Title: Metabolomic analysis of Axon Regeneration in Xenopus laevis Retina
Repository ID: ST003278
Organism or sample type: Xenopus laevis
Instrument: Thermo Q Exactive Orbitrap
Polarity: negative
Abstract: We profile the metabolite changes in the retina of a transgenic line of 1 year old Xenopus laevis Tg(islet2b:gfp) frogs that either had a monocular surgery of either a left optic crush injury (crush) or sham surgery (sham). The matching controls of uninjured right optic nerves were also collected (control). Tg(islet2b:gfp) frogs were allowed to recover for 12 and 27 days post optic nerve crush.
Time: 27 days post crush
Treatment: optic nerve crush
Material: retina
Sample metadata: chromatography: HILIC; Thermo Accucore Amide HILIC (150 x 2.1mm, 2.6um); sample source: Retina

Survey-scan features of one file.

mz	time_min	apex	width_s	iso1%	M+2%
138.8592	11.81	5.3e4	4	-	-
174.9554	11.81	4.9e4	4	-	-
244.9854	11.81	4.8e4	24	-	-
200.1189	11.81	4.7e4	6	-	-
159.8686	11.81	4.1e4	7	-	-
158.9903	11.81	3.3e4	5	-	-
127.0003	11.81	3.3e4	4	-	-
177.8441	11.81	3.2e4	4	-	-
206.0125	11.81	3.1e4	7	-	-
256.9196	11.81	3.0e4	4	-	-
210.9314	11.81	2.9e4	4	-	-
305.9635	11.81	2.9e4	7	12	85
179.8412	11.81	2.7e4	4	-	-
224.8033	11.81	2.7e4	7	-	-
170.8325	11.81	2.7e4	4	-	-
223.8492	11.81	2.6e4	4	-	-
164.9265	11.81	2.6e4	6	-	-
250.1117	11.81	2.5e4	7	-	-
82.9706	11.81	2.5e4	8	-	-
248.9606	11.81	2.4e4	4	-	-
194.9881	11.81	2.4e4	4	-	-
140.9118	11.81	2.4e4	4	-	-
170.8701	11.81	2.4e4	6	-	-
222.0801	11.81	2.3e4	23	-	-
167.9310	11.81	2.2e4	4	-	-
382.1637	11.81	2.1e4	23	-	-
170.9435	11.81	2.0e4	4	-	-
119.0339	11.81	1.9e4	6	-	-
258.8191	11.81	1.9e4	4	-	-
140.9851	11.81	1.8e4	5	-	-
195.8056	11.81	1.8e4	5	-	-
102.9557	11.81	1.8e4	4	-	-
119.9459	11.81	1.8e4	4	-	-
142.9089	11.81	1.7e4	4	-	-
190.9279	11.81	1.7e4	5	-	-
172.0831	11.81	1.7e4	5	-	-
258.9165	11.81	1.6e4	4	-	-
168.8355	11.81	1.6e4	4	-	-
130.9564	11.81	1.6e4	6	-	-
253.8269	11.81	1.5e4	4	-	-
256.8221	11.81	1.5e4	4	-	-
172.8295	11.81	1.4e4	4	-	-
195.8058	11.81	1.4e4	5	-	-
172.8672	11.81	1.4e4	7	-	-
150.8858	11.81	1.4e4	5	-	-
204.9437	11.81	1.4e4	6	-	-
168.9887	11.81	1.4e4	24	-	-
180.8990	11.81	1.4e4	10	-	-
154.8977	11.81	1.3e4	15	-	-
172.0828	11.81	1.3e4	15	-	-
226.8014	11.81	1.3e4	7	-	-
241.7580	11.81	1.3e4	4	-	-
186.8636	11.81	1.2e4	8	-	-
312.9732	11.81	1.1e4	24	-	-
169.8733	11.81	1.1e4	12	-	-
199.7996	11.81	1.1e4	6	-	-
188.8607	11.81	1.1e4	5	-	-
316.9483	11.81	1.1e4	6	-	-
129.9748	11.81	1.1e4	6	-	-
172.9406	11.81	1.0e4	6	-	-
107.9927	11.81	1.0e4	7	-	-
249.0994	11.81	1.0e4	22	-	-
335.9986	11.81	9.8e3	5	-	-
335.7967	11.81	9.7e3	6	-	-
126.9040	11.81	9.7e3	23	-	-
125.8981	11.81	9.6e3	4	-	-
142.8957	11.81	9.6e3	22	-	-
116.9275	11.81	9.6e3	5	-	-
286.9122	11.81	9.6e3	12	-	-
191.8546	11.81	9.5e3	5	-	-
252.1088	11.81	9.3e3	13	-	-
181.8383	11.81	9.0e3	4	-	-
242.9436	11.81	9.0e3	7	-	-
594.3226	11.81	8.9e3	22	-	-
185.8651	11.81	8.8e3	6	-	-
243.7553	11.81	8.8e3	6	-	-
135.0749	11.81	8.2e3	13	-	-
179.9021	11.81	8.0e3	9	-	-
209.9339	11.81	7.8e3	6	-	-
144.9765	11.81	7.7e3	7	-	-
121.9430	11.81	7.7e3	9	-	-
176.8167	11.81	7.7e3	18	-	-
235.9536	11.81	7.5e3	12	-	-
118.9297	11.81	7.4e3	8	-	-
203.9467	11.81	7.4e3	12	-	-
142.9808	11.81	7.4e3	10	-	-
238.9316	11.81	7.3e3	14	-	-
156.8947	11.81	7.2e3	10	-	-
386.0750	11.82	3.2e4	24	16	-
279.0560	11.82	1.3e4	7	-	-
518.0747	11.82	9.7e3	10	-	-
384.1608	11.82	7.1e3	6	-	-
486.0686	11.84	7.7e3	12	-	-
172.0916	11.86	1.3e4	6	-	-
199.8094	11.86	1.2e4	10	-	-
333.7998	11.86	1.2e4	9	-	-
381.1605	11.91	1.1e5	24	-	-
105.0182	11.91	1.1e5	5	-	-
158.8459	11.91	9.9e4	3	-	-
187.8605	11.91	9.3e4	4	-	-
219.8551	11.91	9.2e4	6	-	-
136.8610	11.91	8.9e4	16	-	-
207.8364	11.91	7.0e4	5	-	-
189.8576	11.91	6.5e4	4	-	-
208.9343	11.91	5.6e4	4	-	-
82.9707	11.91	5.4e4	4	-	-
138.8592	11.91	4.8e4	6	-	-
159.8444	11.91	3.7e4	4	-	-
259.0501	11.91	3.6e4	17	-	-
180.8780	11.91	3.6e4	23	-	-
92.9268	11.91	2.9e4	4	-	-
188.8970	11.91	2.9e4	3	-	-
223.8492	11.91	2.8e4	5	-	-
253.8269	11.91	2.6e4	4	-	-
179.8413	11.91	2.5e4	6	-	-
140.9118	11.91	2.5e4	15	-	-
236.0959	11.91	2.4e4	23	-	-
256.8221	11.91	2.3e4	4	24	87
439.6846	11.91	2.2e4	9	-	-
441.6818	11.91	2.1e4	8	-	-
94.9239	11.91	2.0e4	5	-	-
118.0036	11.91	2.0e4	24	-	-
256.9196	11.91	1.9e4	17	-	-
107.9927	11.91	1.7e4	4	-	-
135.0190	11.91	1.6e4	16	-	-
119.0339	11.91	1.6e4	5	-	-
121.0033	11.91	1.6e4	22	-	-
104.9527	11.91	1.4e4	4	-	-
261.8134	11.91	1.4e4	5	-	-
188.9712	11.91	1.2e4	6	-	-
156.0559	11.91	1.2e4	13	-	-
152.8829	11.91	1.1e4	6	-	-
443.6786	11.91	1.1e4	10	-	-
150.9407	11.91	1.1e4	12	-	-
335.7969	11.91	1.0e4	5	-	-
150.8858	11.91	1.0e4	7	-	-
131.9893	11.91	9.9e3	23	-	-
130.9565	11.91	9.6e3	7	-	-
467.7159	11.91	9.2e3	12	-	-
239.7603	11.91	9.2e3	4	-	-
423.2075	11.91	8.9e3	23	-	-
68.9944	11.91	8.9e3	12	-	-
469.7128	11.91	8.8e3	14	-	-
309.9586	11.91	8.7e3	5	-	-
224.0772	11.91	8.5e3	16	-	-
160.9147	11.91	8.3e3	7	-	-
140.9852	11.91	8.2e3	6	-	-
190.9279	11.91	8.0e3	6	-	-
238.0930	11.91	7.6e3	16	-	-
498.2802	11.91	7.2e3	16	-	-
105.9593	11.96	7.1e4	5	-	-
294.9824	11.96	1.3e4	24	-	-
265.1482	11.96	1.2e4	22	-	-
362.9700	11.96	8.6e3	23	-	-
171.8314	11.98	7.6e3	7	-	-
186.1031	12.00	6.8e4	9	14	-
173.0844	12.00	3.7e4	17	13	-
105.9593	12.02	5.7e4	9	-	-
156.0558	12.02	1.4e4	5	-	-
215.1380	12.02	1.2e4	16	-	-
201.1223	12.02	9.3e3	18	-	-
138.8592	12.03	2.8e4	10	-	-
123.9010	12.03	2.8e4	17	-	-
232.1090	12.03	1.8e4	17	18	-
190.8941	12.03	1.7e4	12	-	-
115.0026	12.03	8.5e3	18	-	-
197.8136	12.03	8.2e3	9	-	-
352.0729	12.03	7.5e3	13	-	-
311.1690	12.03	7.3e3	24	-	-
421.2271	12.05	1.9e4	24	-	-
178.9767	12.05	9.3e3	24	-	-
325.1845	12.05	9.2e3	22	-	-
144.9909	12.07	9.4e3	24	-	-
88.0028	12.07	7.3e3	7	-	-
92.0058	12.09	7.6e4	5	-	-
198.8080	12.09	6.6e4	6	-	-
128.9586	12.09	3.7e4	12	-	-
92.9268	12.09	3.5e4	4	-	-
188.8970	12.09	3.2e4	12	-	-
102.9557	12.09	3.1e4	4	-	-
94.9239	12.09	2.6e4	4	-	-
119.0339	12.09	2.5e4	6	-	-
107.9927	12.09	2.5e4	4	-	-
94.9893	12.09	2.0e4	6	-	-
169.9281	12.09	7.2e3	22	-	-
200.1189	12.10	6.8e4	17	-	-
221.8522	12.10	6.7e4	8	3	33
219.8551	12.10	6.7e4	5	-	-
212.9788	12.10	6.2e4	24	5	-
205.8393	12.10	6.0e4	16	-	-
231.0709	12.10	3.8e4	17	12	-
158.9903	12.10	3.6e4	17	-	-
148.0065	12.10	3.3e4	17	-	-
383.1575	12.10	3.1e4	23	-	-
298.0966	12.10	2.8e4	17	-	-
190.8941	12.10	2.6e4	5	-	-
167.9311	12.10	2.4e4	8	-	-
270.0654	12.10	2.2e4	17	13	29
166.9149	12.10	2.0e4	15	-	-
284.0811	12.10	2.0e4	16	16	-
